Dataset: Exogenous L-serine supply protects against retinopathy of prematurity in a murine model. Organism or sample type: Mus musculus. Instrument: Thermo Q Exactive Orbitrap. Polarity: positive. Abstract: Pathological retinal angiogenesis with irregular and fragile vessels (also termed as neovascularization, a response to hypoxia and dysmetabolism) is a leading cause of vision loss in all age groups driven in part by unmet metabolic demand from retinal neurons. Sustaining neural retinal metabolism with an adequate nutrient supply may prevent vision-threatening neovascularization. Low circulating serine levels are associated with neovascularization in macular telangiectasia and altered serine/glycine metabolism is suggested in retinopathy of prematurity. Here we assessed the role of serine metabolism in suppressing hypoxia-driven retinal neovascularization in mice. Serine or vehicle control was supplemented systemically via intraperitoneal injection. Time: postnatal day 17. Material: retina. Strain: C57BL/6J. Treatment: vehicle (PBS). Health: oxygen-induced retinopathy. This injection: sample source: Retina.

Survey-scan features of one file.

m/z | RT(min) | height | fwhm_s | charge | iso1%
116.082 | 4.85 | 3.2e4 | 6 | - | -
102.055 | 4.85 | 3.1e4 | 18 | - | -
99.067 | 4.85 | 3.0e4 | 28 | - | -
171.087 | 4.85 | 2.8e4 | 6 | - | -
131.081 | 4.85 | 2.7e4 | 7 | - | -
127.061 | 4.85 | 2.4e4 | 7 | - | -
168.076 | 4.85 | 2.2e4 | 8 | - | -
144.065 | 4.89 | 7.6e4 | 19 | - | -
183.988 | 4.89 | 3.2e4 | 20 | - | -
205.063 | 4.98 | 2.0e5 | 26 | - | -
145.013 | 4.98 | 4.1e4 | 40 | - | -
137.005 | 4.98 | 2.2e4 | 15 | - | -
206.047 | 5.00 | 6.4e4 | 26 | - | -
109.076 | 5.00 | 5.6e4 | 33 | - | -
115.095 | 5.00 | 4.4e4 | 172 | - | -
136.039 | 5.04 | 4.4e4 | 17 | - | -
154.049 | 5.09 | 1.5e5 | 14 | 1 | 6
266.062 | 5.09 | 1.5e5 | 32 | 1 | 9
249.072 | 5.09 | 6.3e4 | 27 | - | -
118.086 | 5.09 | 4.5e4 | 24 | - | -
152.049 | 5.09 | 4.3e4 | 28 | - | -
150.077 | 5.09 | 3.4e4 | 23 | - | -
192.887 | 5.09 | 3.2e4 | 47 | - | -
85.011 | 5.09 | 2.8e4 | 27 | - | -
232.045 | 5.09 | 2.7e4 | 28 | - | -
282.119 | 5.11 | 2.5e5 | 21 | 1 | 11
204.032 | 5.11 | 2.2e4 | 29 | - | -
249.035 | 5.13 | 6.1e4 | 35 | - | -
229.154 | 5.13 | 2.8e4 | 34 | - | -
120.066 | 5.13 | 2.5e4 | 17 | - | -
123.080 | 5.15 | 6.4e4 | 19 | - | -
145.013 | 5.15 | 4.2e4 | 28 | - | -
130.061 | 5.18 | 2.4e5 | 6 | - | -
131.081 | 5.18 | 2.3e5 | 15 | - | -
115.087 | 5.18 | 2.1e5 | 6 | - | -
141.077 | 5.18 | 2.1e5 | 14 | - | -
156.076 | 5.18 | 2.1e5 | 6 | - | -
100.051 | 5.18 | 1.9e5 | 6 | - | -
89.071 | 5.18 | 1.6e5 | 6 | - | -
154.097 | 5.18 | 1.6e5 | 6 | - | -
